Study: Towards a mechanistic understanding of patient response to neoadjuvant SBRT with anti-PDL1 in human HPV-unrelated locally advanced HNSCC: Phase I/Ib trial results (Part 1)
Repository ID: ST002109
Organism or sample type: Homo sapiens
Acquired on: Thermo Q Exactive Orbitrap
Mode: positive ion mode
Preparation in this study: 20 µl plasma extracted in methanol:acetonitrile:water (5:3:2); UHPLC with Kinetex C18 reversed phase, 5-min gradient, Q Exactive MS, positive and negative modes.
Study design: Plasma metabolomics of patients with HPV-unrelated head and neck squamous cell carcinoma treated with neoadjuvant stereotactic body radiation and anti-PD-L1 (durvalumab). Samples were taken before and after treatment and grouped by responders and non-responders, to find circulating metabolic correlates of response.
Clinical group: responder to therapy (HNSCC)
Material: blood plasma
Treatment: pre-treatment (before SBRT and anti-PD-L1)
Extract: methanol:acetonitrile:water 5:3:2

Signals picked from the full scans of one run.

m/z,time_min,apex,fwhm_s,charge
113.060,0.75,7.2e5,59,-
149.023,0.75,3.8e5,51,1
145.049,0.78,1.6e6,67,-
127.039,0.78,1.6e6,67,1
182.081,0.83,1.6e6,7,1
381.986,0.83,6.6e5,7,1
165.055,0.83,4.5e5,7,1
132.102,0.86,7.3e6,11,1
86.097,0.86,2.8e6,11,1
215.016,0.86,6.6e5,5,1
210.061,0.86,4.8e5,4,-
172.977,0.92,4.0e5,16,-
128.951,0.92,3.2e5,28,-
389.111,0.93,5.2e5,67,-
104.107,1.01,1.8e6,9,-
102.034,1.01,7.6e5,28,-
249.054,1.03,8.7e5,3,1
167.013,1.25,6.7e5,27,-
90.526,1.25,4.5e5,43,-
113.071,1.25,4.2e5,61,-
166.086,1.26,4.1e6,21,1
120.081,1.26,1.8e6,21,1
199.069,1.26,1.0e6,7,1
102.055,1.26,7.1e5,17,1
128.071,1.26,6.3e5,57,-
158.961,1.26,6.1e5,23,-
125.986,1.26,4.5e5,32,-
199.988,1.26,4.1e5,23,-
182.985,1.26,3.8e5,14,-
143.997,1.26,3.4e5,31,-
154.990,1.26,3.1e5,32,-
367.991,1.30,3.8e5,13,1
381.986,1.31,4.9e5,13,1
347.012,1.33,6.0e5,15,-
344.014,1.35,3.9e5,16,-
288.004,1.39,1.2e6,9,-
244.014,1.39,3.8e5,8,-
346.009,1.39,5.8e6,16,-
104.107,1.39,1.4e6,10,-
329.030,1.39,4.6e5,11,1
263.087,1.40,4.1e5,15,-
580.094,1.43,7.3e5,9,-
257.074,1.43,3.7e5,15,-
638.099,1.45,1.4e6,11,1
217.082,1.45,6.2e5,18,-
176.055,1.45,4.8e5,23,1
331.044,1.45,4.1e5,13,1
317.056,1.45,3.2e5,14,-
235.092,1.48,4.0e7,16,1
84.045,1.48,3.7e5,2,-
74.061,1.50,3.1e5,2,-
84.045,1.52,3.6e5,2,-
74.097,1.55,6.1e5,5,-
296.105,1.55,5.4e5,18,-
161.064,1.55,4.0e5,18,-
237.096,1.55,5.4e5,13,-
189.087,1.56,2.7e6,20,-
102.056,1.56,9.8e5,11,-
930.189,1.56,6.0e5,19,1
527.183,1.56,4.9e5,11,-
143.081,1.56,4.7e5,13,-
877.278,1.56,4.6e5,14,-
290.305,1.56,4.5e5,2,-
295.929,1.56,4.3e5,2,-
129.066,1.56,3.9e5,2,-
236.090,1.56,3.3e5,16,-
123.055,1.56,4.3e5,8,-
124.039,1.56,4.0e5,3,-
84.045,1.56,3.6e5,4,-
132.066,1.58,2.4e6,19,-
469.177,1.58,5.4e5,8,1
74.097,1.58,5.3e5,2,-
167.055,1.58,3.0e5,61,-
586.191,1.59,3.5e5,14,-
124.039,1.60,3.5e5,1,1
74.061,1.60,3.1e5,2,-
585.188,1.60,1.5e6,16,-
331.053,1.60,1.1e6,8,1
128.071,1.61,6.8e5,12,-
119.082,1.61,5.0e5,6,-
131.082,1.61,6.2e5,12,-
74.097,1.61,5.9e5,2,-
74.097,1.65,7.1e5,2,-
124.039,1.70,4.3e5,15,-
102.055,1.70,1.0e6,5,-
113.060,1.70,7.0e5,5,1
195.123,1.71,8.2e5,5,-
186.539,1.71,5.0e5,6,2
114.055,1.71,4.2e5,23,-
126.055,1.71,4.0e5,7,-
710.077,1.71,3.0e5,1,-
293.097,1.71,2.9e8,18,1
177.087,1.71,2.0e7,17,1
315.079,1.71,1.3e7,23,1
187.071,1.71,8.3e6,9,-
160.060,1.71,6.5e6,20,-
185.128,1.71,4.0e6,2,1
159.076,1.71,2.8e6,6,1
247.092,1.71,1.1e6,20,-
74.097,1.71,9.2e5,3,1
131.082,1.71,7.4e5,8,-
297.082,1.71,7.1e5,67,-
371.019,1.71,6.4e5,7,-
143.081,1.71,4.6e5,4,-
126.091,1.71,4.0e5,2,-
219.043,1.71,3.9e5,2,-
304.175,1.71,3.4e5,5,-
463.130,1.72,5.3e5,15,1
151.096,1.72,4.5e5,7,-
74.061,1.72,3.6e5,19,-
279.159,1.72,3.3e5,67,1
372.101,1.72,3.1e5,9,-
172.133,1.72,4.6e7,2,1
205.097,1.72,2.2e7,2,1
188.070,1.72,1.9e7,2,1
154.123,1.72,3.6e6,2,1
239.148,1.72,5.0e5,2,-
146.060,1.72,4.9e5,2,-
159.092,1.72,4.6e5,2,-
261.144,1.72,4.4e5,2,-
181.072,1.73,3.7e6,2,1
137.096,1.73,3.8e5,2,-
290.306,1.73,5.8e5,3,-
295.929,1.73,5.6e5,3,-
300.201,1.73,5.1e5,1,-
158.117,1.73,3.6e5,2,-
268.103,1.73,3.2e5,18,-
295.128,1.73,3.1e5,1,-
554.175,1.74,7.1e5,9,1
628.194,1.74,6.4e5,6,1
116.071,1.74,5.1e5,18,-
149.023,1.74,3.5e5,16,-
110.020,1.74,3.2e5,5,-
247.144,1.74,4.3e6,1,1
246.170,1.74,2.9e6,2,1
129.066,1.74,1.2e6,6,-
119.082,1.74,1.0e6,15,-
114.067,1.74,8.6e5,16,-
344.227,1.74,6.7e5,2,-
227.175,1.74,6.1e5,2,-
388.254,1.74,5.3e5,2,-
118.050,1.74,5.0e5,7,-
134.045,1.74,4.3e5,34,-
111.039,1.74,3.5e5,7,-
100.076,1.74,3.3e5,6,-
102.034,1.75,8.4e5,14,-
123.055,1.75,4.7e5,21,-
84.045,1.75,4.0e5,23,-
167.013,1.75,3.9e5,13,-
432.280,1.75,3.1e5,2,-
114.092,1.76,6.5e5,5,-
160.133,1.76,3.4e5,2,-
265.118,1.77,2.1e6,2,1
195.088,1.77,4.9e6,2,1
794.420,1.78,3.3e5,1,-
841.332,1.78,3.2e5,2,-
757.350,1.78,3.3e5,2,-
180.065,1.79,1.1e6,2,-
105.034,1.79,4.4e5,3,-
118.065,1.79,4.4e5,2,-
878.518,1.79,3.3e5,3,-
138.055,1.80,6.9e5,3,-
274.092,1.80,3.1e5,3,-
84.058,1.80,4.2e5,6,-
416.191,1.81,1.6e6,3,1
363.143,1.81,4.7e5,3,-
430.170,1.82,2.3e6,3,1
286.201,1.82,1.5e6,3,1
218.211,1.82,4.1e5,2,-
395.133,1.83,4.3e5,3,-
213.142,1.83,3.9e5,3,-
94.046,1.83,3.9e5,8,-
310.201,1.85,9.6e5,3,1
288.217,1.85,1.2e6,2,1
137.132,1.86,3.2e5,3,-
555.176,1.86,3.2e5,8,-
118.087,1.86,1.7e6,7,1
114.074,1.86,9.2e5,7,-
129.066,1.86,8.7e5,6,-
347.012,1.86,4.7e5,9,-
122.547,1.86,4.3e5,10,-
342.015,1.86,4.0e5,8,1
86.097,1.87,3.6e5,7,-
520.339,1.88,2.0e6,5,1
522.355,1.88,1.5e6,6,1
494.324,1.88,1.1e6,5,1
628.194,1.88,4.7e5,9,-
74.097,1.89,5.1e6,11,-
314.232,1.89,1.5e6,3,1
213.196,1.89,1.2e6,3,1
246.243,1.89,6.0e5,2,-
111.021,1.89,5.0e5,11,-
276.174,1.89,4.3e5,2,1
254.138,1.90,9.6e6,2,1
219.101,1.90,7.4e5,2,1
191.106,1.90,5.3e5,3,1
163.133,1.90,4.8e5,3,-
282.170,1.90,3.0e5,2,-
102.128,1.90,8.1e5,11,1
240.159,1.91,3.6e6,2,1
